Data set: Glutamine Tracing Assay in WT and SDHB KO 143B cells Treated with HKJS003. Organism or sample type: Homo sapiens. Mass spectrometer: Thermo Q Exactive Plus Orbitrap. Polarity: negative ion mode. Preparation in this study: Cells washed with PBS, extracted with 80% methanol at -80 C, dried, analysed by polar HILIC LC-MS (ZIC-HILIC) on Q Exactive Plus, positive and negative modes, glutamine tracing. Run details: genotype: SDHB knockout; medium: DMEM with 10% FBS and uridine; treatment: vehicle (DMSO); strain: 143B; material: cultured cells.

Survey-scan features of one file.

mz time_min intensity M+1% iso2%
268.916 9.33 1.4e6 - -
145.013 9.35 2.4e6 16 14
104.033 9.35 7.3e5 - -
150.030 9.37 8.2e6 - -
105.037 9.37 4.3e6 - -
148.023 9.37 1.6e6 - -
101.023 9.37 1.5e6 - -
107.035 9.40 5.0e6 - -
136.051 9.40 7.5e5 - -
80.964 9.40 5.7e5 - -
275.125 9.40 1.8e6 11 2
280.142 9.40 5.4e5 - -
116.927 9.45 2.0e6 - -
194.905 9.47 1.7e6 - -
78.958 9.50 3.4e6 - -
135.020 9.50 2.4e6 - -
229.012 9.50 1.7e6 7 -
328.937 9.50 4.9e5 15 -
145.051 9.52 1.9e6 7 -
91.029 9.52 1.1e6 - -
136.050 9.52 8.6e5 - -
159.067 9.52 6.4e5 - -
107.024 9.52 6.2e5 - -
175.062 9.52 5.5e5 - -
108.019 9.52 5.5e5 - -
134.016 9.54 2.3e6 - -
216.928 9.54 6.0e5 - -
117.009 9.57 7.0e5 - -
92.033 9.59 5.3e5 - -
89.023 9.62 2.4e6 - -
512.823 9.62 1.2e6 - -
334.880 9.62 8.4e5 - -
414.846 9.62 2.3e6 - -
96.968 9.64 6.6e7 - -
78.958 9.64 3.0e7 - -
194.946 9.64 1.8e7 0 2
176.935 9.64 1.4e7 - -
292.924 9.64 2.1e6 - -
333.059 9.64 1.8e6 9 -
158.924 9.64 9.3e5 - -
98.973 9.64 6.0e5 - -
390.901 9.64 5.2e5 - -
137.027 9.66 4.5e7 - -
133.013 9.66 4.2e7 13 26
136.023 9.66 1.0e7 - -
115.002 9.66 5.0e6 11 25
221.060 9.66 4.0e6 6 5
259.022 9.66 2.5e6 8 -
118.013 9.66 1.1e6 - -
74.022 9.66 5.7e5 - -
357.000 9.67 5.0e5 - -
119.016 9.69 5.0e6 - -
168.990 9.73 4.9e6 4 -
91.029 9.73 7.6e5 - -
266.968 9.73 6.1e5 - -
314.906 9.73 5.8e5 - -
78.958 9.78 1.9e7 - -
179.055 9.78 2.9e6 7 -
178.883 9.83 1.3e6 - -
197.894 9.83 6.7e5 14 -
289.033 9.84 5.4e5 7 2
106.040 9.85 1.0e7 - -
196.894 9.85 5.7e6 - -
254.913 9.88 6.1e5 - -
107.035 9.90 6.6e6 4 -
136.050 9.90 1.2e6 7 -
108.019 9.90 7.0e5 - -
129.091 9.90 6.9e5 - -
173.046 9.90 5.0e5 - -
505.989 9.93 5.8e6 18 14
145.051 9.93 3.1e6 7 4
132.056 9.93 2.6e6 8 -
131.035 9.93 2.1e6 - -
122.035 9.93 1.5e6 - -
91.029 9.93 1.5e6 - -
118.040 9.93 1.4e6 - -
134.035 9.93 1.4e6 - -
133.051 9.93 1.3e6 - -
157.051 9.93 1.3e6 - -
171.067 9.93 1.1e6 9 -
130.040 9.93 1.1e6 - -
121.051 9.93 1.1e6 - -
508.980 9.93 1.1e6 - -
92.024 9.93 1.1e6 - -
120.056 9.93 1.0e6 - -
90.008 9.93 9.7e5 - -
159.067 9.93 9.5e5 - -
105.045 9.93 8.8e5 - -
175.062 9.93 8.0e5 - -
186.078 9.93 7.4e5 - -
93.008 9.93 7.0e5 - -
124.050 9.93 6.9e5 - -
147.067 9.93 6.4e5 - -
162.066 9.93 5.7e5 - -
80.964 9.93 5.7e5 - -
187.062 9.93 5.6e5 - -
149.046 9.93 5.3e5 - -
172.062 9.93 5.1e5 - -
110.035 9.93 5.1e5 - -
119.024 9.93 5.0e5 - -
